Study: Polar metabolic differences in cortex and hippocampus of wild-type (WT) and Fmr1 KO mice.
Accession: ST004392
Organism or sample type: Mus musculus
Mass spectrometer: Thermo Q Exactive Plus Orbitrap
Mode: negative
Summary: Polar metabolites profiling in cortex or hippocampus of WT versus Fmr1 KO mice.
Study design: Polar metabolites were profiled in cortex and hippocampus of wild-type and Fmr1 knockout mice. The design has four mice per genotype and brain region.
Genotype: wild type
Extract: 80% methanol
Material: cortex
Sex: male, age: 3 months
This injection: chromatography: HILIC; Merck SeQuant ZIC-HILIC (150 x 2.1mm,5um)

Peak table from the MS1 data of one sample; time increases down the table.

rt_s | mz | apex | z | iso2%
296 | 82.040 | 9.0e4 | - | -
296 | 138.066 | 5.7e4 | - | -
296 | 86.023 | 5.2e4 | - | -
296 | 112.016 | 4.9e4 | - | -
296 | 111.055 | 4.4e4 | - | -
298 | 279.068 | 9.7e4 | 1 | -
298 | 425.014 | 7.2e4 | - | -
298 | 114.018 | 5.5e4 | - | -
298 | 239.071 | 3.1e4 | - | -
299 | 121.028 | 2.5e5 | - | -
299 | 245.078 | 7.2e4 | 1 | -
299 | 89.013 | 4.7e4 | - | -
299 | 179.017 | 4.6e4 | - | -
299 | 150.022 | 4.5e4 | - | -
299 | 278.072 | 3.1e4 | - | -
301 | 340.084 | 1.4e5 | - | -
301 | 413.168 | 3.9e4 | - | -
301 | 96.968 | 3.9e4 | - | -
302 | 437.068 | 6.5e4 | - | -
302 | 199.999 | 4.6e4 | - | -
302 | 186.114 | 3.9e4 | - | -
302 | 423.065 | 3.9e4 | 1 | -
302 | 100.984 | 3.7e4 | - | -
302 | 401.083 | 9.7e4 | 1 | -
304 | 404.131 | 7.4e4 | - | -
304 | 151.039 | 3.4e4 | - | -
304 | 199.133 | 3.1e4 | - | -
305 | 111.008 | 3.1e4 | - | -
306 | 121.028 | 2.9e5 | - | -
306 | 328.046 | 8.0e4 | - | -
306 | 333.094 | 4.6e4 | - | -
308 | 71.012 | 1.1e5 | - | -
308 | 167.057 | 6.3e4 | - | -
308 | 203.103 | 5.2e4 | - | -
308 | 201.077 | 3.0e4 | - | -
308 | 379.101 | 1.5e5 | 1 | -
308 | 350.109 | 8.3e4 | - | -
309 | 131.035 | 1.4e5 | - | -
309 | 197.005 | 9.5e4 | - | -
309 | 187.032 | 8.7e4 | - | -
309 | 337.016 | 4.5e4 | 1 | -
309 | 133.040 | 4.3e4 | - | -
309 | 159.102 | 4.3e4 | - | -
309 | 117.035 | 3.3e4 | - | -
311 | 128.034 | 2.2e5 | - | -
311 | 172.986 | 7.0e4 | - | -
311 | 931.496 | 3.9e4 | - | -
312 | 309.026 | 5.0e4 | 1 | -
312 | 228.089 | 4.0e4 | - | -
312 | 324.075 | 3.8e4 | - | -
312 | 212.979 | 3.7e4 | - | -
312 | 135.036 | 3.4e4 | - | -
314 | 136.033 | 2.8e5 | - | -
314 | 315.034 | 1.0e5 | 1 | -
314 | 226.083 | 4.4e4 | - | -
314 | 281.126 | 4.3e4 | - | -
314 | 331.008 | 3.1e4 | - | -
315 | 121.028 | 2.7e5 | - | -
315 | 188.060 | 2.0e5 | - | -
315 | 91.039 | 1.8e5 | - | -
315 | 136.027 | 8.1e4 | - | -
315 | 258.079 | 6.3e4 | - | -
315 | 247.045 | 4.5e4 | - | -
315 | 346.119 | 4.5e4 | 1 | -
315 | 267.110 | 4.0e4 | - | -
315 | 103.058 | 3.5e4 | - | -
315 | 194.905 | 3.2e4 | - | -
315 | 220.008 | 3.2e4 | - | -
316 | 158.016 | 5.2e4 | - | -
316 | 185.118 | 4.4e4 | - | -
316 | 236.998 | 3.4e4 | - | -
318 | 89.032 | 3.0e5 | - | -
318 | 89.016 | 2.5e5 | - | -
318 | 223.039 | 9.8e4 | - | -
318 | 258.921 | 5.2e4 | - | -
319 | 88.996 | 2.5e5 | - | -
319 | 290.983 | 4.4e4 | - | -
319 | 186.959 | 4.1e4 | - | -
319 | 213.143 | 4.0e4 | - | -
319 | 288.108 | 3.6e4 | - | -
319 | 201.113 | 3.2e4 | - | -
319 | 122.032 | 3.1e4 | - | -
321 | 115.020 | 2.6e5 | - | -
321 | 131.090 | 2.1e5 | - | -
321 | 71.012 | 1.9e5 | - | -
321 | 118.040 | 8.5e4 | - | -
321 | 122.035 | 6.5e4 | - | -
321 | 686.142 | 6.5e4 | - | -
321 | 211.008 | 4.4e4 | - | -
321 | 226.968 | 4.2e4 | - | -
321 | 146.071 | 3.7e4 | - | -
321 | 93.016 | 3.6e4 | - | -
321 | 149.060 | 3.1e4 | - | -
321 | 202.108 | 3.0e4 | - | -
322 | 114.023 | 8.8e4 | - | -
322 | 147.029 | 3.6e4 | - | -
322 | 252.965 | 3.4e4 | - | -
324 | 192.997 | 2.9e5 | - | -
324 | 269.979 | 2.5e5 | - | -
324 | 129.091 | 1.8e5 | - | -
324 | 287.990 | 1.4e5 | - | -
324 | 217.035 | 6.8e4 | - | -
324 | 272.973 | 6.6e4 | - | -
324 | 425.094 | 5.3e4 | 1 | -
324 | 348.953 | 5.1e4 | - | -
324 | 366.963 | 4.1e4 | - | -
324 | 387.077 | 4.0e4 | 1 | -
324 | 260.083 | 3.8e4 | - | -
324 | 925.718 | 3.1e4 | - | -
324 | 271.975 | 1.0e5 | - | -
325 | 115.075 | 2.7e5 | - | -
325 | 103.039 | 1.9e5 | - | -
325 | 192.001 | 9.2e4 | - | -
325 | 289.986 | 6.6e4 | - | -
325 | 342.567 | 5.4e4 | - | -
325 | 291.090 | 4.8e4 | - | -
325 | 186.036 | 4.3e4 | - | -
325 | 372.105 | 3.4e4 | - | -
325 | 125.096 | 3.0e4 | - | -
326 | 100.984 | 5.1e4 | - | -
326 | 133.030 | 3.8e4 | - | -
326 | 272.980 | 3.5e4 | - | -
326 | 97.149 | 3.4e4 | - | -
326 | 919.488 | 3.0e4 | - | -
328 | 193.071 | 1.6e5 | - | -
328 | 74.991 | 3.1e4 | - | -
328 | 96.008 | 3.1e4 | - | -
329 | 201.057 | 6.5e4 | - | -
329 | 709.019 | 6.1e4 | - | -
329 | 117.055 | 3.4e4 | - | -
329 | 122.966 | 3.1e4 | - | -
330 | 233.084 | 5.3e4 | - | -
331 | 82.028 | 2.1e5 | - | -
331 | 121.051 | 2.0e5 | - | -
331 | 120.056 | 1.9e5 | - | -
331 | 131.035 | 1.8e5 | - | -
331 | 136.051 | 1.7e5 | - | -
331 | 157.051 | 1.7e5 | - | -
331 | 148.051 | 1.6e5 | - | -
331 | 171.067 | 1.6e5 | - | -
331 | 159.067 | 1.5e5 | - | -
331 | 133.051 | 1.5e5 | - | -
331 | 134.035 | 1.5e5 | - | -
331 | 130.040 | 1.4e5 | - | -
331 | 118.040 | 1.4e5 | - | -
331 | 105.045 | 1.4e5 | - | -
331 | 148.043 | 1.3e5 | - | -
331 | 122.035 | 1.3e5 | - | -
331 | 81.044 | 1.2e5 | - | -
331 | 163.061 | 1.2e5 | - | -
331 | 108.019 | 1.2e5 | - | -
331 | 123.055 | 1.1e5 | - | -
331 | 186.078 | 1.1e5 | - | -
331 | 261.079 | 9.6e4 | - | -
331 | 147.067 | 9.5e4 | - | -
331 | 162.066 | 8.6e4 | - | -
331 | 177.077 | 8.4e4 | - | -
331 | 198.078 | 8.4e4 | - | -
331 | 175.062 | 8.3e4 | - | -
331 | 124.050 | 7.8e4 | - | -
331 | 146.071 | 7.4e4 | - | -
331 | 172.061 | 7.3e4 | - | -
331 | 110.035 | 7.0e4 | - | -
331 | 144.056 | 6.4e4 | - | -
331 | 138.066 | 6.0e4 | - | -
331 | 187.061 | 5.8e4 | - | -
331 | 125.035 | 5.8e4 | - | -
331 | 95.024 | 5.6e4 | - | -
331 | 216.089 | 5.3e4 | - | -
331 | 123.019 | 5.2e4 | - | -
331 | 86.023 | 5.0e4 | - | -
331 | 160.051 | 5.0e4 | - | -
331 | 114.018 | 5.0e4 | - | -
331 | 202.073 | 4.8e4 | - | -
331 | 213.089 | 4.8e4 | - | -
331 | 108.055 | 4.8e4 | - | -
331 | 210.078 | 4.6e4 | - | -
331 | 164.082 | 4.6e4 | - | -
331 | 161.082 | 4.5e4 | - | -
331 | 119.024 | 4.3e4 | - | -
331 | 174.067 | 4.3e4 | - | -
331 | 119.060 | 4.3e4 | - | -
331 | 146.035 | 4.2e4 | - | -
331 | 135.055 | 4.1e4 | - | -
331 | 183.067 | 3.9e4 | - | -
331 | 94.029 | 3.9e4 | - | -
331 | 99.019 | 3.9e4 | - | -
331 | 156.056 | 3.8e4 | - | -
331 | 133.040 | 3.5e4 | - | -
331 | 190.073 | 3.4e4 | - | -
331 | 166.061 | 3.3e4 | - | -
331 | 213.149 | 3.2e4 | - | -
332 | 365.091 | 1.8e5 | 1 | -
332 | 364.095 | 4.6e4 | - | -
332 | 247.063 | 4.4e4 | - | -
334 | 235.039 | 1.6e5 | - | -
334 | 103.998 | 4.0e4 | - | -
334 | 186.114 | 3.3e4 | - | -
334 | 110.024 | 3.2e4 | - | -
335 | 129.018 | 2.1e5 | - | -
